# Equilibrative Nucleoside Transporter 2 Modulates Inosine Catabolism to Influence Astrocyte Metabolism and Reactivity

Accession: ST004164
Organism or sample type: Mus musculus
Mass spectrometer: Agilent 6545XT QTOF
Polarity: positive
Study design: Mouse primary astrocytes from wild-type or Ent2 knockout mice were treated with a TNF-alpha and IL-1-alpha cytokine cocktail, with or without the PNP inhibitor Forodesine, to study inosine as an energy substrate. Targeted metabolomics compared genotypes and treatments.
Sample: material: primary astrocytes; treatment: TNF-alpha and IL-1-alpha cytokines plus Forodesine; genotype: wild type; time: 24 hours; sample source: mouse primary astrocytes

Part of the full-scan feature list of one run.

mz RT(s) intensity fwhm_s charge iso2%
695.356 48 5.0e3 3 1 -
654.331 49 1.5e4 2 1 4
59.060 49 1.2e4 3 - -
589.325 49 3.3e3 2 1 -
444.378 49 3.0e3 2 - -
637.303 49 1.9e3 2 - -
371.100 49 4.6e3 3 1 14
223.063 49 3.3e3 3 - -
463.129 49 3.1e3 2 1 22
531.273 49 2.8e3 3 1 -
554.174 49 2.5e3 3 1 34
338.341 49 2.4e3 2 - -
543.341 49 2.0e3 2 - -
297.082 49 1.9e3 2 - -
352.320 49 1.9e3 2 - -
548.299 49 1.7e3 3 1 -
502.314 49 1.6e3 2 - -
434.312 50 1.5e4 2 1 -
473.264 50 1.3e4 2 1 -
491.358 50 1.1e4 1 - -
398.241 50 6.1e3 2 1 -
437.192 50 2.3e3 2 - -
393.286 50 2.8e5 2 1 1
376.259 50 1.2e5 2 1 1
119.086 50 5.8e3 2 1 -
135.081 50 2.1e3 3 - -
281.137 50 1.8e3 3 - -
415.211 51 6.4e4 2 1 2
432.237 51 1.9e4 2 1 3
135.016 51 6.2e3 20 - -
368.982 51 2.5e3 10 - -
370.978 51 2.2e3 10 - -
137.013 51 1.8e3 18 - -
723.923 51 1.8e3 8 - -
487.961 51 1.6e3 10 - -
288.288 51 2.8e3 3 1 -
721.926 51 2.2e3 8 - -
432.279 56 2.5e3 3 1 -
358.243 56 1.6e3 2 - -
476.305 56 1.6e3 2 - -
388.253 56 3.8e3 4 1 -
349.182 57 5.2e3 3 1 -
344.227 57 1.1e4 4 1 -
327.200 57 5.8e3 11 1 -
82.998 57 2.6e3 4 - -
283.175 58 2.6e4 10 1 -
305.157 58 2.0e4 3 1 -
98.975 58 6.4e3 5 - -
300.201 58 6.0e3 6 1 -
215.125 58 2.5e3 5 1 -
124.024 58 2.1e3 5 - -
261.130 59 2.0e4 4 1 -
157.083 59 6.8e3 3 1 -
224.128 59 5.5e3 12 1 -
118.086 60 2.6e3 15 - -
215.223 60 1.7e3 5 - -
239.149 65 2.9e4 12 1 1
181.026 65 2.3e3 14 - -
217.104 65 2.5e3 12 1 -
187.053 69 1.7e3 9 - -
312.977 69 5.6e4 7 1 7
344.018 69 9.4e3 8 - -
298.096 69 4.0e3 7 1 -
157.083 74 2.3e4 4 1 -
77.038 74 1.5e3 5 - -
108.080 75 3.4e3 4 - -
122.097 75 3.0e5 4 1 -
136.112 75 3.7e4 4 1 -
121.088 75 3.3e3 4 - -
387.100 75 1.6e3 4 1 -
148.112 75 1.5e3 4 - -
231.026 76 1.2e6 5 1 6
199.984 76 4.4e5 7 1 5
156.139 76 1.1e5 4 1 -
174.004 76 5.7e4 6 1 6
253.008 76 3.3e4 4 1 5
142.962 76 2.9e4 6 1 6
116.016 76 2.1e4 6 - -
116.107 76 1.7e4 5 1 -
116.983 76 9.3e3 6 1 -
58.065 76 7.7e3 5 - -
84.974 76 5.0e3 6 - -
164.143 76 3.4e3 4 1 -
386.156 76 3.1e3 4 1 -
114.967 76 2.7e3 5 - -
268.981 76 2.3e3 3 - -
180.175 76 2.1e3 4 - -
192.160 76 2.6e4 5 1 -
142.122 76 2.3e4 4 1 -
150.128 76 9.2e3 4 - -
70.029 76 2.5e3 4 - -
124.086 76 2.4e3 5 - -
101.071 76 2.2e3 4 - -
162.127 76 1.7e3 5 - -
96.068 77 2.7e3 4 - -
119.086 77 1.6e3 3 - -
100.075 77 1.6e3 5 - -
138.091 77 2.3e4 2 - -
130.086 77 4.6e3 2 - -
138.127 77 2.8e3 1 - -
140.081 77 2.6e3 2 - -
196.169 77 2.1e3 2 - -
358.243 77 1.9e3 4 - -
247.020 77 1.8e3 2 - -
297.190 77 1.7e3 2 - -
312.978 78 1.1e6 2 1 6
239.150 78 7.7e5 2 1 1
283.176 78 6.9e5 2 1 1
344.020 78 4.2e5 2 1 13
344.228 78 3.2e5 2 1 1
300.202 78 2.4e5 2 1 1
327.201 78 1.9e5 2 1 -
261.131 78 1.4e5 2 1 -
388.254 78 1.2e5 2 1 -
89.060 78 1.2e5 2 1 1
305.157 78 9.0e4 2 1 -
195.123 78 8.7e4 2 1 -
133.086 78 7.5e4 2 - -
432.280 78 6.5e4 2 1 -
476.306 78 3.4e4 2 1 -
177.112 78 2.7e4 2 - -
123.055 78 2.6e4 2 1 -
187.053 78 2.5e4 2 - -
217.104 78 2.2e4 2 1 -
520.332 78 1.8e4 2 1 -
227.175 78 1.5e4 2 - -
349.182 78 1.5e4 2 - -
371.227 78 1.3e4 2 - -
367.132 78 1.2e4 2 - -
321.130 78 1.2e4 2 - -
151.096 78 1.1e4 2 1 -
111.091 78 1.0e4 7 1 -
277.104 78 9.7e3 2 - -
564.357 78 9.7e3 2 - -
83.060 78 8.9e3 5 - -
286.997 78 8.0e3 2 1 -
256.175 78 7.6e3 2 - -
202.179 78 6.2e3 2 - -
97.076 78 6.1e3 3 - -
502.292 78 5.9e3 2 1 -
472.274 78 5.4e3 2 - -
365.156 78 5.1e3 2 - -
608.383 78 5.0e3 2 - -
326.198 78 4.4e3 2 - -
115.056 78 4.2e3 2 - -
228.116 78 4.2e3 4 1 -
516.300 78 3.9e3 2 - -
134.086 78 3.8e3 1 - -
428.248 78 3.6e3 2 - -
159.082 78 3.4e3 2 - -
560.325 78 3.4e3 2 - -
459.118 78 3.3e3 2 - -
652.409 78 3.0e3 2 - -
400.341 78 2.9e3 2 - -
312.046 78 2.9e3 2 - -
213.032 78 2.7e3 2 - -
221.138 78 2.6e3 2 - -
604.351 78 2.2e3 2 - -
147.988 78 2.2e3 2 - -
87.044 78 2.1e3 3 - -
370.241 78 2.1e3 1 - -
143.081 78 2.1e3 2 - -
203.108 78 2.0e3 1 - -
244.263 78 2.0e3 2 - -
393.150 78 1.9e3 2 - -
139.123 78 1.9e3 4 - -
100.112 78 1.8e3 2 - -
115.087 78 1.7e3 2 - -
131.027 78 1.6e3 2 - -
414.268 78 1.6e3 2 - -
297.101 78 1.5e3 2 - -
125.071 78 8.3e4 2 - -
366.001 78 8.0e4 2 1 -
157.097 78 2.7e4 2 1 -
402.071 78 1.4e4 2 1 -
257.971 78 8.4e3 2 1 -
173.078 78 6.6e3 2 - -
381.973 78 5.8e3 2 - -
108.044 78 5.6e3 2 1 -
82.065 78 5.4e3 2 - -
126.070 78 4.5e3 2 - -
119.037 78 4.2e3 2 - -
80.050 78 4.0e3 2 - -
99.055 78 3.0e3 2 - -
348.030 78 2.8e3 3 - -
59.060 78 2.5e3 4 - -
404.084 78 2.2e3 2 - -
140.071 78 1.9e3 3 - -
298.097 79 3.2e5 2 1 2
136.062 79 6.1e4 2 1 -
314.989 79 4.7e4 3 1 8
117.023 79 2.7e4 2 - -
82.052 79 6.2e3 5 - -
81.045 79 4.0e3 3 - -
75.001 79 1.7e3 2 - -
259.950 79 1.7e3 2 - -
77.017 79 1.5e3 2 - -
229.009 79 9.8e3 4 1 9
111.055 80 3.1e4 4 1 -
110.071 80 2.9e3 7 - -
